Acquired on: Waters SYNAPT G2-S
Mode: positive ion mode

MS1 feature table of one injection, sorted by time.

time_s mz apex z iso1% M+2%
635 136.113 5.4e2 - - -
635 262.176 5.0e2 - - -
635 157.083 4.8e2 - - -
635 758.206 4.6e2 - - -
635 343.171 4.5e2 - - -
635 303.103 4.4e2 - - -
635 705.128 4.2e2 - - -
635 370.868 3.4e2 - - -
635 770.843 3.3e2 - - -
635 572.831 3.1e2 - - -
635 262.112 3.0e2 - - -
635 376.255 2.6e2 - - -
635 219.109 2.4e2 - - -
638 529.405 1.5e3 - - -
638 247.166 6.9e2 - - -
638 787.585 4.8e2 - - -
638 846.700 4.6e2 - - -
638 163.122 4.3e2 - - -
638 329.230 4.2e2 - - -
638 452.834 3.8e2 - - -
638 166.133 3.7e2 - - -
638 305.153 3.5e2 - - -
638 546.821 3.2e2 - - -
643 409.270 2.2e3 - - -
643 779.145 1.3e3 1 73 56
643 495.304 6.3e2 - - -
643 245.135 6.0e2 - - -
643 134.071 5.4e2 - - -
643 304.298 5.2e2 - - -
643 441.354 4.7e2 - - -
643 708.801 4.3e2 - - -
643 226.158 4.3e2 - - -
643 190.097 3.8e2 - - -
643 624.843 3.6e2 - - -
643 561.358 3.3e2 - - -
643 144.927 2.4e2 - - -
647 553.379 3.2e3 2 57 -
647 405.170 9.2e2 - - -
647 218.107 8.1e2 - - -
647 758.219 6.6e2 - - -
